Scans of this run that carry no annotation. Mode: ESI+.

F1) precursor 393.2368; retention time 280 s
big peaks (> 30 %): m/z 127.1180, 391.2011, 331.1658, 341.2221, 357.1725, 156.0348, 378.2624, 165.0947, 121.0465, 237.1858, 140.0617, 219.1808, 168.1071, 311.2029, 195.1364, 279.1940, 376.2276, 101.0621, 149.0281, 188.0703, 115.0724, 139.0496, 293.2137, 111.0647, 198.1023, 239.1308, 273.1879, 375.2219

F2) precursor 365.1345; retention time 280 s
big peaks (> 30 %): m/z 363.2101, 93.0727, 214.1275, 306.9078, 123.0472, 304.0760, 337.0158, 184.0760, 205.0025, 114.0490, 135.0422, 153.0888, 99.0418, 142.0473, 327.2775, 191.1059, 192.0359, 163.1109, 236.0849, 231.1021, 94.8571, 247.0872, 227.1392, 283.2076, 300.8918, 208.0938, 314.2050, 171.1389

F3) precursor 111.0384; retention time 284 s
big peaks (> 30 %): m/z 87.0059, 111.0416, 99.0101, 90.0218, 88.0224, 102.0316, 97.0321, 100.0295

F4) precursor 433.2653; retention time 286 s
big peaks (> 30 %): m/z 365.2774, 245.1348, 399.2440, 227.1315, 125.0969, 399.7186, 259.1393, 121.0377, 403.1040, 433.2709, 181.1184, 168.1044, 365.3373, 219.1660, 235.9260, 316.0646, 398.2831, 137.0874, 333.1656, 116.0790, 349.1962, 184.1353, 209.1101, 249.1444, 274.1283, 276.1463, 155.0752, 396.2823

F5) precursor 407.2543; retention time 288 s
big peaks (> 30 %): m/z 407.2539
mid-size peaks (10–30 %): m/z 121.0378, 139.0500, 405.2262, 336.8699, 163.1160, 377.1073, 405.2660, 227.1483, 99.0795, 229.1541, 169.0699, 240.0817
small peaks (≤ 10 %): m/z 210.9858, 175.0936, 266.1855, 93.0497, 138.1369, 288.2076, 355.2103, 115.0383, 125.1333, 189.0175, 197.0266, 105.0742, 313.2579, 362.2814, 403.6952

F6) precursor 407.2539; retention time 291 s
big peaks (> 30 %): m/z 407.2561, 139.0472, 389.2350, 405.2979
mid-size peaks (10–30 %): m/z 247.1056, 290.1137, 121.0389, 399.6984, 269.1838, 205.0876, 373.2601, 167.1006, 321.1705, 405.3259, 189.1102, 371.2848, 183.1007, 388.2597, 163.1488, 194.9335, 320.1631, 176.1049, 235.1539, 345.1400, 374.2247, 137.0593, 232.1487, 249.1316

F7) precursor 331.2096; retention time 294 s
big peaks (> 30 %): m/z 149.0608, 125.0954
mid-size peaks (10–30 %): m/z 163.1438, 97.1046, 157.0868, 232.1094, 175.0961, 277.1216, 296.1790, 295.1011, 295.2219, 165.0920, 181.0889, 189.1113, 279.2469, 294.2253, 149.0827, 143.1083, 159.1115, 141.0845, 152.0843, 105.0333, 275.1329, 237.1825, 277.2201, 294.8360, 295.1911, 313.2035

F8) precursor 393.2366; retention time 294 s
big peaks (> 30 %): m/z 393.2346, 375.2235, 187.9202, 277.1944, 222.1632, 377.3270, 267.1363, 323.1188
mid-size peaks (10–30 %): m/z 241.1268, 174.9935, 266.1430, 198.1805, 219.1747, 359.1812, 339.2088, 245.2219, 335.2207, 358.8912, 165.0920, 99.0754, 194.1461, 331.1836, 353.1075, 152.0892, 310.1024, 196.1261, 207.1054, 211.1358

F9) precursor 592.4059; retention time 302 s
big peaks (> 30 %): m/z 439.2692, 279.1973, 387.2043, 367.1483, 205.1249, 541.3575, 319.0617, 219.0758, 365.3109, 319.2429, 213.1222, 416.2329, 227.1275, 539.2888, 295.2050, 238.1696, 557.2955, 189.1159, 259.2061, 292.1899, 294.2392, 343.0717, 234.1189, 351.2536, 125.0999, 338.1444, 400.2872, 476.2025

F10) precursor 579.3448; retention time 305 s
big peaks (> 30 %): m/z 577.3491, 577.3052, 358.1650, 151.0370, 232.8219, 171.1025, 122.1031, 154.1359, 259.1331, 573.0717, 528.7126, 141.0918, 167.1059, 337.2056, 172.0946, 259.1682, 228.1470, 219.0704, 249.1416, 361.2076, 279.2438, 295.0992, 129.0665, 350.2000, 494.2033, 132.0534, 215.0536, 373.2221

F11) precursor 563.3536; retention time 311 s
big peaks (> 30 %): m/z 563.3533, 267.1884, 140.0358, 141.0869, 508.2353, 109.0998, 387.2304, 513.9249, 179.0987, 269.1612, 189.0912, 151.0735, 155.1073, 527.3711, 245.1441, 388.2286, 419.2433, 525.8228, 511.3342, 227.1301, 279.1473, 347.2115, 530.3362, 201.1469, 221.1422, 295.1058, 295.1536, 365.2461

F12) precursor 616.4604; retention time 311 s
big peaks (> 30 %): m/z 117.0883, 175.0961, 133.0843, 599.4352, 341.8243, 261.1721, 376.1386, 174.9777, 600.4252, 314.8640, 425.1046, 192.0798, 248.2414, 291.2357, 121.1011, 334.1931, 357.2285, 391.2072, 493.2752, 563.3192, 115.0744, 353.1896, 256.2671, 211.0607, 207.1054, 306.2045, 177.1169, 254.1489

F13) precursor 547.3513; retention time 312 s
big peaks (> 30 %): m/z 547.3582, 545.3370, 545.3475, 545.2512, 175.0566, 545.2911, 326.1633, 544.8688, 491.3830, 265.1904, 515.3029, 217.1077, 253.1547, 125.0998, 431.2749, 528.3511, 174.1005, 181.1584, 229.1448, 303.1563, 171.0945, 222.9817, 131.0683, 143.1045, 146.0700, 234.1217, 329.1824, 438.8379

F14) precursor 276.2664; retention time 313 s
big peaks (> 30 %): m/z 276.2679, 184.2054, 83.0876, 155.0925, 254.9292, 92.0571, 93.0650, 215.0185, 117.0685
mid-size peaks (10–30 %): m/z 261.1947, 233.1399, 142.0757, 203.7605, 84.9370
small peaks (≤ 10 %): m/z 98.9805, 108.9110, 124.9732, 175.9970

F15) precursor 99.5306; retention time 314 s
big peaks (> 30 %): m/z 99.5311, 96.8130, 97.0283, 81.5168, 90.5243, 88.0227, 97.0048

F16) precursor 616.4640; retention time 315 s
big peaks (> 30 %): m/z 501.7892, 272.0817, 332.1252, 177.1673, 229.1367, 203.1113, 450.2934, 281.1305, 421.1384, 175.1331, 210.1579, 363.0082, 219.0895, 230.2417, 593.3156, 99.0418, 227.1274, 95.0470, 133.0811, 171.0959, 176.8076, 247.1528, 385.3084, 483.2605, 599.3369, 269.2201, 431.2546, 303.0785

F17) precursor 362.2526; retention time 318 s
big peaks (> 30 %): m/z 327.2136, 147.0639, 181.1608, 129.0548, 345.3875, 111.0394, 199.1661, 147.8968, 144.9357, 201.1608, 309.2218, 133.9884, 125.0998, 155.1444, 323.8946, 112.0451, 189.1075, 269.1317, 342.8835, 105.0272, 201.1242, 169.1214, 308.2358, 111.0792, 130.0642, 211.1300, 268.1705, 273.1711

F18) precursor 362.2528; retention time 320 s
big peaks (> 30 %): m/z 327.2179, 199.1666, 155.1074, 163.0727, 308.2604, 309.2174, 215.1613, 99.0794, 139.1104, 171.0998, 120.0882, 347.2708, 163.1362, 173.1209, 189.1185, 123.0803, 214.0372, 99.0655, 292.2034, 247.0933, 328.2166, 161.1340, 302.0652
mid-size peaks (10–30 %): m/z 139.8735, 157.1068, 201.2512, 342.2545, 346.2269

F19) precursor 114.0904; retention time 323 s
big peaks (> 30 %): m/z 114.0908
small peaks (≤ 10 %): m/z 77.7333

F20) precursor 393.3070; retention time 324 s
big peaks (> 30 %): m/z 393.3016, 377.3232
mid-size peaks (10–30 %): m/z 355.2962, 356.0911, 126.0536, 172.1154, 300.2609, 237.2316, 330.1607, 337.3259, 357.2235, 207.1627, 149.0212, 377.2576, 347.2152, 217.1575, 335.2942, 125.0954, 337.1982, 279.1042, 326.1347, 157.0844, 377.1109, 156.0719, 311.1255, 173.1340, 264.2040, 359.1361

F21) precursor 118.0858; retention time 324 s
big peaks (> 30 %): m/z 118.0865
mid-size peaks (10–30 %): m/z 79.0816

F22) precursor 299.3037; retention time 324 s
big peaks (> 30 %): m/z 268.2666, 282.2714, 183.1439
mid-size peaks (10–30 %): m/z 121.0968, 263.1613, 280.1779, 269.2635, 169.1602, 280.2680, 284.9195, 297.2372, 282.2481, 273.2337, 137.0943, 222.7859, 258.1386
small peaks (≤ 10 %): m/z 270.8762, 281.2704

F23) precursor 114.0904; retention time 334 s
big peaks (> 30 %): m/z 114.0920

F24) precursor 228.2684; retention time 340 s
big peaks (> 30 %): m/z 228.2682, 91.0566, 211.1302, 97.0655, 211.1100, 109.0999
mid-size peaks (10–30 %): m/z 147.1123, 187.1881, 126.0579
small peaks (≤ 10 %): m/z 196.1486

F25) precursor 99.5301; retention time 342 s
big peaks (> 30 %): m/z 99.5292, 88.0243, 79.5154
mid-size peaks (10–30 %): m/z 87.4099

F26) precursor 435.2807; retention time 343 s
big peaks (> 30 %): m/z 417.2638, 121.0385, 293.1424, 199.0914, 399.2661, 140.0736, 255.1802, 109.0626, 247.1123, 97.0636, 389.1265, 400.0886, 414.1793, 167.0032, 299.2012, 283.0538, 149.0233, 253.2215, 403.2520, 417.3247, 125.0955, 219.1367, 420.2457, 415.1873, 419.2763, 141.0895, 378.4211, 193.1975

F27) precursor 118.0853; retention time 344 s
big peaks (> 30 %): m/z 118.0848
mid-size peaks (10–30 %): m/z 112.6289

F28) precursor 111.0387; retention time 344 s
big peaks (> 30 %): m/z 88.0236, 80.0161, 111.0374, 79.0233, 97.0282, 99.0102
mid-size peaks (10–30 %): m/z 93.0689

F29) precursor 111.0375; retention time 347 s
big peaks (> 30 %): m/z 102.0338, 97.0264, 88.0188
small peaks (≤ 10 %): m/z 104.9377

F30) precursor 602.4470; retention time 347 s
big peaks (> 30 %): m/z 602.4467, 227.0615, 583.3364, 275.8031, 565.7903, 600.3531, 227.1237, 133.0823, 600.2995, 509.2627, 109.0771, 179.1016, 179.1761, 413.2454, 581.3488, 273.1486, 586.3251, 331.1154, 566.3674, 357.1652, 89.0625, 202.8933, 267.1725, 599.3199, 253.1235, 340.2499, 83.0478, 305.2039

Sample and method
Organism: Homo sapiens
Acquired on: maXis
Time: week 9
Treatment: personal products resumed
Method: C18 positive ESI, maXis Q-TOF
Clinical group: healthy
Material: skin swab, Arm
Data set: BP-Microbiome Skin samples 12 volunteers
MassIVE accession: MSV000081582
